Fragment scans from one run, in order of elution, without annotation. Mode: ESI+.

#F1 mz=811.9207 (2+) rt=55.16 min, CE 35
tall [above 50% of base peak]: 736.834	737.504
medium [10-50%]: 666.613	680.270	681.020	722.824	788.596	794.117	1165.580
short [below 10%]: 723.533	802.228	1164.677	1166.549	1222.612

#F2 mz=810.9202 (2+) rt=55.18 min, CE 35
tall [above 50% of base peak]: 736.499
medium [10-50%]: 680.058	722.657	788.059	1164.572
short [below 10%]: 665.788	666.480	680.961	727.637	737.419	793.424	1065.449	1165.576	1221.514

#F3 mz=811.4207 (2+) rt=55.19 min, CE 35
tall [above 50% of base peak]: 736.673
medium [10-50%]: 680.144	722.638	737.471	788.170	1164.601	1165.613
short [below 10%]: 666.534	680.928	728.081	789.014	793.289	1065.484	1222.526

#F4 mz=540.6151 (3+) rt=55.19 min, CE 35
tall [above 50% of base peak]: 736.570
medium [10-50%]: 423.175	482.841	512.359	626.387	809.562
short [below 10%]: 158.992	178.414	308.135	440.284	445.625	495.028

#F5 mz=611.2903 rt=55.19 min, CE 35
tall [above 50% of base peak]: 397.379	398.270	449.227
medium [10-50%]: 195.148	366.255	399.264	437.204	448.224	450.206	578.218	579.242
short [below 10%]: 196.090	369.173	436.222

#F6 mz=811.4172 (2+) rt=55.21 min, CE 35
tall [above 50% of base peak]: 736.639
medium [10-50%]: 680.105	722.727	737.478	788.211	1164.563
short [below 10%]: 665.798	666.547	680.992	793.805	1065.454	1165.619	1221.669	1222.610

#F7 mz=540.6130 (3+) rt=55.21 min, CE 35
tall [above 50% of base peak]: 532.412
medium [10-50%]: 409.387	419.081	421.416	455.137	465.061	472.025	475.576	480.316	512.328	515.757	736.470	774.465
short [below 10%]: 424.355

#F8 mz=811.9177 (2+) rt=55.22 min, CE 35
tall [above 50% of base peak]: 680.264	736.783	737.521
medium [10-50%]: 666.640	681.079	723.062	788.625	793.879	802.214	1165.596
short [below 10%]: 1066.490	1164.556	1166.594	1222.514

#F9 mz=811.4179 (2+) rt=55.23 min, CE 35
tall [above 50% of base peak]: 736.715
medium [10-50%]: 666.191	679.752	680.444	722.743	737.483	788.215	1164.502	1165.533
short [below 10%]: 788.950	793.302	794.111	1066.440	1222.622

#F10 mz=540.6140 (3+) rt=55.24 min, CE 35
tall [above 50% of base peak]: 219.779	462.427	504.753	512.335
medium [10-50%]: 258.292	327.064	380.498	382.245	513.454	522.287	523.442	611.175	790.561

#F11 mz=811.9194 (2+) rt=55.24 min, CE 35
tall [above 50% of base peak]: 736.740	737.492
medium [10-50%]: 666.649	680.219	681.009	722.779	788.338	789.044	1164.591	1165.566	1166.560
short [below 10%]: 793.758	1066.511	1222.617

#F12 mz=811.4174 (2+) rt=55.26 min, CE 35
tall [above 50% of base peak]: 680.217	736.703
medium [10-50%]: 666.203	680.870	722.885	737.539	788.487	793.692	1164.554	1165.543
short [below 10%]: 1066.532	1166.535	1221.651	1222.607

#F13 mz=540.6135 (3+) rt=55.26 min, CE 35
tall [above 50% of base peak]: 395.680	466.551	490.675	509.749	571.418	679.786	736.313
medium [10-50%]: 408.565	481.174	502.417	506.066	512.331	584.649	664.436

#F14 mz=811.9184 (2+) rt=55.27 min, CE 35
tall [above 50% of base peak]: 736.801
medium [10-50%]: 666.525	680.268	681.017	723.107	737.517	788.351	789.040	1165.572
short [below 10%]: 794.154	802.539	1164.577	1166.579	1222.566

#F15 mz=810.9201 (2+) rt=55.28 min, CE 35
tall [above 50% of base peak]: 736.562
medium [10-50%]: 666.062	679.898	680.544	722.650	788.094	1164.463
short [below 10%]: 737.375	793.169	994.443	1065.461	1165.496	1221.585	1222.597

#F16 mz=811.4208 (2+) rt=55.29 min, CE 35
tall [above 50% of base peak]: 736.647
medium [10-50%]: 666.143	679.837	680.507	722.789	737.485	788.198	1164.573	1165.618
short [below 10%]: 728.085	788.957	1065.398	1066.459	1222.600

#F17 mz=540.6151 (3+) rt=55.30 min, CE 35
tall [above 50% of base peak]: 226.142	481.220	483.970	505.183	531.787	626.660	641.636	719.883	736.381	774.797
medium [10-50%]: 194.932	456.077	642.367	681.544

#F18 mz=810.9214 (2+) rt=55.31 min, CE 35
tall [above 50% of base peak]: 736.374	737.010
medium [10-50%]: 666.034	679.782	680.600	722.670	788.125	793.126	1065.425	1164.512	1165.545	1221.651
short [below 10%]: 727.656	1222.645

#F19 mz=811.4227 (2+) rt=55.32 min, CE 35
tall [above 50% of base peak]: 736.991
medium [10-50%]: 666.516	680.189	681.031	722.728	736.302	788.244	1164.516	1165.454
short [below 10%]: 789.019	793.516	1066.515	1166.532	1222.630

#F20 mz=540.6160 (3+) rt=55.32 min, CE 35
tall [above 50% of base peak]: 404.878	474.599	482.903	485.872	735.371
medium [10-50%]: 369.830	379.460	409.505	427.388	509.526	510.316	529.482	671.406	761.582

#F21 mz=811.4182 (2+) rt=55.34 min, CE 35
tall [above 50% of base peak]: 680.159	736.687
medium [10-50%]: 681.087	722.778	737.517	788.228	793.652	1164.542	1165.596
short [below 10%]: 665.725	666.544	727.915	789.009	1065.435

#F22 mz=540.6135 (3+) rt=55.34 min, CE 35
tall [above 50% of base peak]: 395.672	510.066	603.357	736.382
medium [10-50%]: 405.820	448.639	467.352	493.984	523.368	680.299	744.838	782.425	808.665	809.558

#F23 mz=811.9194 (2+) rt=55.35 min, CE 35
tall [above 50% of base peak]: 680.420	736.773
medium [10-50%]: 722.848	737.509	788.529	1165.571
short [below 10%]: 666.215	723.543	793.679	802.153	1066.519	1164.643	1166.533	1222.555

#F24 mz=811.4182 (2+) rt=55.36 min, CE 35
tall [above 50% of base peak]: 736.269	737.051
medium [10-50%]: 666.118	679.839	680.487	722.719	787.855	788.587	1164.540	1165.595
short [below 10%]: 793.370	1065.457	1221.580	1222.552

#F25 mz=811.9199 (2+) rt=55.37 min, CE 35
tall [above 50% of base peak]: 680.223	736.740	737.503
medium [10-50%]: 666.277	681.067	723.031	788.614	793.667	1165.509	1166.528
short [below 10%]: 667.050	802.211	1066.471	1164.549

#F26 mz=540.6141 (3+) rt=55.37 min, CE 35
tall [above 50% of base peak]: 489.060	505.885	522.099
medium [10-50%]: 360.742	395.876	475.435	494.581	497.820	502.462	512.299	531.113	625.526	642.442	680.546

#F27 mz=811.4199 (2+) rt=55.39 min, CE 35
tall [above 50% of base peak]: 736.822
medium [10-50%]: 666.225	680.263	681.078	722.864	737.549	788.451	1165.679
short [below 10%]: 723.600	793.597	1066.480	1164.703	1166.651	1222.625

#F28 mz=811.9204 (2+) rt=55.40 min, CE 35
tall [above 50% of base peak]: 680.218	736.753	737.501
medium [10-50%]: 666.390	681.020	722.821	788.636	1164.627	1165.610	1166.577
short [below 10%]: 723.496	728.087	1066.535	1222.561

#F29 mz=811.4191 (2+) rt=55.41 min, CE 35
tall [above 50% of base peak]: 736.866
medium [10-50%]: 680.179	680.999	788.350	1164.608	1165.596
short [below 10%]: 666.139	722.744	723.565	737.906	789.086	793.997	1066.487	1222.604

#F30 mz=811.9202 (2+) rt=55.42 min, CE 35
tall [above 50% of base peak]: 737.032
medium [10-50%]: 680.214	680.968	737.958	788.680	1165.562
short [below 10%]: 666.214	666.853	722.734	723.690	793.820	1066.582	1164.505	1166.552

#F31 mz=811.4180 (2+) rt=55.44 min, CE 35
tall [above 50% of base peak]: 680.554	737.020
medium [10-50%]: 666.120	679.783	722.702	736.330	788.514	1164.546	1165.557
short [below 10%]: 793.202	794.004	1065.380	1066.415	1222.654

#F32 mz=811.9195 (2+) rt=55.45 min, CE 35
tall [above 50% of base peak]: 736.791
medium [10-50%]: 666.220	680.265	681.035	723.389	737.520	788.622	1165.504
short [below 10%]: 722.764	728.094	794.065	802.200	1164.472	1166.573

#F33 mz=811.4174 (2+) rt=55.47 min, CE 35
tall [above 50% of base peak]: 736.713
medium [10-50%]: 666.077	679.859	680.483	737.500	788.567	1164.539	1165.526
short [below 10%]: 722.626	793.663	802.003	1065.560	1066.484	1222.633

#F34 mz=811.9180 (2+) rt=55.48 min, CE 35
tall [above 50% of base peak]: 680.560	736.806
medium [10-50%]: 666.312	679.886	722.841	737.521	788.389	789.025	793.959	1165.582
short [below 10%]: 728.087	802.151	1164.544	1222.602

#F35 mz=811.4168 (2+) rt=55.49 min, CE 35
tall [above 50% of base peak]: 680.164	736.701
medium [10-50%]: 666.199	680.952	722.705	737.471	788.248	793.626	1164.568	1165.533
short [below 10%]: 801.827	1066.497	1221.679	1222.594

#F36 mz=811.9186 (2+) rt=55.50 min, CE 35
tall [above 50% of base peak]: 680.254	736.784
medium [10-50%]: 666.433	681.043	723.052	737.518	788.360	789.054	802.237	1165.566
short [below 10%]: 793.737	1066.468	1164.545	1222.547

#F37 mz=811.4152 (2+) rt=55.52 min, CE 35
tall [above 50% of base peak]: 680.135	736.614
medium [10-50%]: 666.499	680.987	722.713	737.509	788.240	1164.585	1165.626
short [below 10%]: 665.861	789.087	793.731	1221.637	1222.555

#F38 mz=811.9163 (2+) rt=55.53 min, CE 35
tall [above 50% of base peak]: 736.847	737.548
medium [10-50%]: 666.991	680.173	680.946	723.440	788.511	789.183	794.032	1164.698	1165.589	1166.524
short [below 10%]: 666.328	1066.395

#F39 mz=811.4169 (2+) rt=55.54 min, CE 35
tall [above 50% of base peak]: 736.666
medium [10-50%]: 666.209	680.109	681.090	722.666	737.540	788.132	1164.518	1165.550
short [below 10%]: 727.942	793.237	1065.469	1221.489	1222.537

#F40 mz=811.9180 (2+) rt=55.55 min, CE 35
tall [above 50% of base peak]: 736.949
medium [10-50%]: 666.542	680.245	681.038	788.561	1165.531
short [below 10%]: 722.781	737.934	793.701	802.316	1066.491	1164.499	1166.596	1222.561

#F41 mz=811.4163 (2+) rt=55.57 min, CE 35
tall [above 50% of base peak]: 680.186	736.654
medium [10-50%]: 666.219	680.999	722.698	737.479	788.161	1164.540	1165.556
short [below 10%]: 789.021	793.702	1065.520	1066.512	1222.627

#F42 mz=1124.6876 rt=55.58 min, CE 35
tall [above 50% of base peak]: 1065.663	1066.626
medium [10-50%]: 1105.674	1106.633
short [below 10%]: 863.497	898.616	994.524	995.681	1037.578	1038.626	1095.642	1096.716

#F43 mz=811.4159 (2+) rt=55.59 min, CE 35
tall [above 50% of base peak]: 736.690
medium [10-50%]: 666.133	680.188	680.971	722.655	737.507	788.555	1164.589	1165.598
short [below 10%]: 787.803	793.237	794.124	1066.536	1222.514

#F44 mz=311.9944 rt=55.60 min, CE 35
tall [above 50% of base peak]: 246.067	270.008	283.999
medium [10-50%]: 203.989	247.076	248.048	283.020
short [below 10%]: 177.064	206.015	210.167	211.178	245.205	249.047	269.023

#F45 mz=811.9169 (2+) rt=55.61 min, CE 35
tall [above 50% of base peak]: 736.806	737.535
medium [10-50%]: 666.537	680.220	680.991	723.107	788.315	788.987	1165.592
short [below 10%]: 794.053	802.271	1164.542	1166.591	1222.575

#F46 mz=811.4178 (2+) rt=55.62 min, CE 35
tall [above 50% of base peak]: 736.740
medium [10-50%]: 666.230	679.826	680.480	723.069	737.583	788.257	1165.526
short [below 10%]: 728.194	789.015	793.660	1164.536	1166.523	1222.579

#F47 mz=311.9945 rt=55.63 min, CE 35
tall [above 50% of base peak]: 246.050	269.906	283.980
medium [10-50%]: 203.880	247.061	248.037	283.176
short [below 10%]: 176.954	206.094	209.146	210.099	211.133	245.247	249.120

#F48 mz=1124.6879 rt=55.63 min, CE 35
tall [above 50% of base peak]: 1065.700	1066.664
medium [10-50%]: 1105.626	1106.624
short [below 10%]: 994.675	995.632	1038.723	1067.678	1095.572	1096.660

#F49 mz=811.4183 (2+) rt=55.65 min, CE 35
tall [above 50% of base peak]: 680.164	737.134
medium [10-50%]: 666.132	681.017	722.669	736.302	788.590	793.631	1164.489	1165.473
short [below 10%]: 728.328	787.830	1065.458	1166.433

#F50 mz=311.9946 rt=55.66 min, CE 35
tall [above 50% of base peak]: 246.084	284.021
medium [10-50%]: 203.959	205.916	247.080	248.068	269.976	283.048
short [below 10%]: 177.042	210.092	211.174	245.021	249.115	268.937

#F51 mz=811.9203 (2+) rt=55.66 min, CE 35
tall [above 50% of base peak]: 680.285	736.740	737.506
medium [10-50%]: 666.214	681.039	723.089	788.376	789.047	802.298	1165.548
short [below 10%]: 667.040	728.244	793.604	1166.557

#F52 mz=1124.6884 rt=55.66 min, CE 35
tall [above 50% of base peak]: 1065.637	1066.650
medium [10-50%]: 1105.677	1106.649
short [below 10%]: 863.535	864.559	994.569	995.633	1037.652	1038.648	1095.604	1096.699

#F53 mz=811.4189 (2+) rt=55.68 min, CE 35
tall [above 50% of base peak]: 680.479	736.780
medium [10-50%]: 666.236	679.782	722.983	737.459	788.492	1165.567
short [below 10%]: 667.020	728.378	793.951	1066.425	1164.536	1222.539

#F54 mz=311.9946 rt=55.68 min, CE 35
tall [above 50% of base peak]: 246.048	270.025	284.010
medium [10-50%]: 203.976	206.036	247.112	248.066	283.096
short [below 10%]: 176.969	209.049	210.125	211.134	249.092	269.102

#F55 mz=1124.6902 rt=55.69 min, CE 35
tall [above 50% of base peak]: 1065.799	1066.690
medium [10-50%]: 1105.718	1106.635
short [below 10%]: 994.600	995.592	1037.687	1038.670	1067.768	1096.616

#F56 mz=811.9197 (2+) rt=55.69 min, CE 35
tall [above 50% of base peak]: 736.990
medium [10-50%]: 666.367	680.449	788.539	1165.599
short [below 10%]: 681.405	722.863	737.988	794.066	802.159	1066.516	1164.522	1166.571	1222.655

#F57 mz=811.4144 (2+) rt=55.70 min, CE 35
tall [above 50% of base peak]: 680.202	736.981
medium [10-50%]: 666.538	681.015	722.792	736.309	788.674	1164.564	1165.581
short [below 10%]: 727.886	787.984	793.282	1066.491	1222.544

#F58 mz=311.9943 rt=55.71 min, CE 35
tall [above 50% of base peak]: 246.007	269.850	284.041
medium [10-50%]: 203.988	247.091	248.048	283.191
short [below 10%]: 177.110	206.007	208.090	209.149	210.118	211.161	249.099

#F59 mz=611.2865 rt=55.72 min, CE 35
tall [above 50% of base peak]: 398.236	449.245
medium [10-50%]: 195.071	366.288	397.230	399.234	437.227	448.262	450.189	578.201	579.250
short [below 10%]: 236.216	365.263	369.229

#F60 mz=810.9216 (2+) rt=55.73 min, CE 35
tall [above 50% of base peak]: 680.049	736.413	737.077
medium [10-50%]: 666.097	722.645	788.049	1065.474	1164.569	1165.588
short [below 10%]: 680.978	727.951	793.524	801.819	1221.596

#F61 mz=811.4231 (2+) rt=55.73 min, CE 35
tall [above 50% of base peak]: 680.129	736.662
medium [10-50%]: 666.513	722.812	737.465	788.405	1164.564	1165.547
short [below 10%]: 680.981	793.642	801.767	1065.523	1066.502	1222.566

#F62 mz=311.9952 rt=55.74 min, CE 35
tall [above 50% of base peak]: 246.060	269.978	283.985
medium [10-50%]: 203.916	247.041	248.071
short [below 10%]: 176.967	179.055	206.077	210.079	211.025	241.922	245.271	283.190

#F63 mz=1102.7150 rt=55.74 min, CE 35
tall [above 50% of base peak]: 665.282	666.267
medium [10-50%]: 485.337	486.303	647.298	648.323	1044.454	1083.876	1084.599
short [below 10%]: 607.338	608.426	892.408	989.418	1043.585

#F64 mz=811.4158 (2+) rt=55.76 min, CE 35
tall [above 50% of base peak]: 736.585
medium [10-50%]: 666.108	679.870	680.536	737.444	788.154	1164.509	1165.542
short [below 10%]: 722.378	723.148	727.949	793.656	1065.481	1221.576

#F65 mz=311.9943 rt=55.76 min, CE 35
tall [above 50% of base peak]: 246.116	269.977	284.127
medium [10-50%]: 203.953	206.030	247.188	248.095	283.169
short [below 10%]: 177.106	209.141	210.070	211.123	245.240	269.152

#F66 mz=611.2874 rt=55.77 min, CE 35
tall [above 50% of base peak]: 398.311	449.232
medium [10-50%]: 195.115	366.223	369.174	397.331	399.371	437.211	448.230	450.211	578.261
short [below 10%]: 196.194	436.219	579.300

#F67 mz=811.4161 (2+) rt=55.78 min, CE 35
tall [above 50% of base peak]: 736.655
medium [10-50%]: 680.143	681.005	722.732	737.467	788.170	1164.536	1165.608
short [below 10%]: 665.855	666.535	793.208	1065.511	1066.516	1222.557

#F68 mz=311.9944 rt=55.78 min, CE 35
tall [above 50% of base peak]: 246.066	269.931	284.138
medium [10-50%]: 203.903	205.988	247.112	248.074	283.202
short [below 10%]: 177.038	178.952	210.129	211.157	245.284	269.212

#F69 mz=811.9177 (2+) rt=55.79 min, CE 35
tall [above 50% of base peak]: 736.966
medium [10-50%]: 680.241	681.048	788.312	1165.555
short [below 10%]: 666.201	722.874	738.007	789.095	793.735	802.155	1164.589	1166.564	1222.603

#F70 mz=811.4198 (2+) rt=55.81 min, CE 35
tall [above 50% of base peak]: 736.802
medium [10-50%]: 680.221	680.888	722.804	737.544	788.441	793.928	1165.544
short [below 10%]: 666.538	728.157	1066.516	1164.546	1166.596	1222.597

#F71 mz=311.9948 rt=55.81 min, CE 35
tall [above 50% of base peak]: 246.122	269.888	284.032
medium [10-50%]: 203.997	247.140	248.073	283.157
short [below 10%]: 177.070	179.074	206.114	210.184	211.195	242.098	249.112

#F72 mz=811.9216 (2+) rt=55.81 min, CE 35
tall [above 50% of base peak]: 680.234	736.707	737.470
medium [10-50%]: 666.238	681.096	723.041	788.610	802.229	1165.558	1166.488	1222.599
short [below 10%]: 793.702	1066.511	1164.559

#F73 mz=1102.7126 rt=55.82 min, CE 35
tall [above 50% of base peak]: 665.293	666.286
medium [10-50%]: 485.259	486.260	647.303	648.396	892.347	1043.409	1044.421	1083.528	1084.503
short [below 10%]: 607.245	891.339	971.500

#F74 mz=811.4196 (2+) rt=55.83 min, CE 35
tall [above 50% of base peak]: 736.612
medium [10-50%]: 680.116	680.978	722.597	737.470	788.170	1164.520	1165.573
short [below 10%]: 665.829	666.514	793.252	801.693	1065.580	1221.568

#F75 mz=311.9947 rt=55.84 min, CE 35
tall [above 50% of base peak]: 246.068	269.882	284.017
medium [10-50%]: 203.967	205.861	247.062	248.024	283.247
short [below 10%]: 177.057	209.227	210.079	211.136	245.251	249.123

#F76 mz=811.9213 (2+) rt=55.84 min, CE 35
tall [above 50% of base peak]: 736.767
medium [10-50%]: 666.239	680.257	681.027	723.048	737.535	788.601	1165.588
short [below 10%]: 728.164	793.537	802.209	1066.489	1166.509	1222.601

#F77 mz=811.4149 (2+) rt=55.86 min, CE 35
tall [above 50% of base peak]: 736.730
medium [10-50%]: 666.588	680.230	681.097	722.779	737.602	788.240	793.685	1164.533	1165.526
short [below 10%]: 789.090	1065.510	1066.420	1222.609

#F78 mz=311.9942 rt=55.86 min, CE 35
tall [above 50% of base peak]: 246.125	269.905	284.062
medium [10-50%]: 204.006	247.134	248.079	283.187
short [below 10%]: 176.994	205.958	210.127	211.191	242.030	245.262	269.082

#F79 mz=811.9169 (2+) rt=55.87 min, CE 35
tall [above 50% of base peak]: 736.783
medium [10-50%]: 666.591	680.243	681.064	723.038	737.515	788.334	789.044	1165.600
short [below 10%]: 793.675	802.246	1066.545	1164.589	1166.576

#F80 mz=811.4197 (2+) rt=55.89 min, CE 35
tall [above 50% of base peak]: 680.231	736.714
medium [10-50%]: 666.149	680.916	722.940	737.480	788.196	793.526	1164.531	1165.546
short [below 10%]: 788.919	1065.399	1066.441	1221.758

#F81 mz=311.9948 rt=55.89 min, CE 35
tall [above 50% of base peak]: 246.030	270.043	283.994
medium [10-50%]: 203.955	247.068	248.025	283.174
short [below 10%]: 177.060	205.994	209.017	210.064	211.122	249.047	269.137

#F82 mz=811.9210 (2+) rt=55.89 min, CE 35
tall [above 50% of base peak]: 680.267	736.745	737.474
medium [10-50%]: 666.290	681.021	723.017	788.655	802.266	1066.446	1165.602	1166.586
short [below 10%]: 793.891	1164.522	1222.640

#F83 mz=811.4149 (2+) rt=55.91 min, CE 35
tall [above 50% of base peak]: 680.113	736.714
medium [10-50%]: 666.238	680.994	722.867	737.471	788.557	1164.498	1165.506
short [below 10%]: 787.836	793.224	793.962	801.939	1065.522

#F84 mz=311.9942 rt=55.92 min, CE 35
tall [above 50% of base peak]: 245.992	269.943	284.057
medium [10-50%]: 204.067	247.042	248.010
short [below 10%]: 177.019	182.143	206.135	209.017	210.185	211.176	249.063	283.134

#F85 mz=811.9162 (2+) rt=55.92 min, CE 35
tall [above 50% of base peak]: 736.787	737.510
medium [10-50%]: 679.922	680.567	723.015	788.548	1165.583
short [below 10%]: 666.219	728.070	793.708	802.163	1066.474	1166.548	1222.638

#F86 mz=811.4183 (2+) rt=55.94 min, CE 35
tall [above 50% of base peak]: 736.695
medium [10-50%]: 666.245	679.768	680.425	722.605	737.552	788.168	1164.469	1165.561
short [below 10%]: 727.962	789.073	793.196	1065.464	1166.622

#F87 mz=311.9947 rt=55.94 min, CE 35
tall [above 50% of base peak]: 246.104	269.850	284.017
medium [10-50%]: 203.986	247.200	248.076	282.972
short [below 10%]: 177.030	206.021	209.176	210.077	211.152	245.155	249.154

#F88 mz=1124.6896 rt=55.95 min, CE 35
tall [above 50% of base peak]: 1065.662	1066.657
medium [10-50%]: 1105.666	1106.625
short [below 10%]: 864.487	994.545	995.639	1037.594	1038.583	1067.647	1095.785	1096.705

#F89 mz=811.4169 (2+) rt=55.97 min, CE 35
tall [above 50% of base peak]: 736.786
medium [10-50%]: 666.580	680.179	680.911	722.691	737.570	788.262	793.645	1165.534
short [below 10%]: 728.079	789.018	1065.453	1066.536	1164.573

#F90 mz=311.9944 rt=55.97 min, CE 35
tall [above 50% of base peak]: 246.064	270.011	283.963
medium [10-50%]: 203.964	206.032	247.048	248.036	283.131
short [below 10%]: 176.995	209.034	210.045	211.046	245.203	249.077

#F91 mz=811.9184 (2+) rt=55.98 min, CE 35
tall [above 50% of base peak]: 680.693	737.461
medium [10-50%]: 666.330	667.144	679.956	681.364	722.931	723.728	736.698	788.723	794.083	1165.521	1166.607
short [below 10%]: 1223.591

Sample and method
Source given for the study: Brassica oleracea var. capitata
Instrument: LTQ-FT (Thermo Fisher Scientific)
This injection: tissue: leaf; organism: Brassica oleracea var. capitata; cultivar: K7-705
Study: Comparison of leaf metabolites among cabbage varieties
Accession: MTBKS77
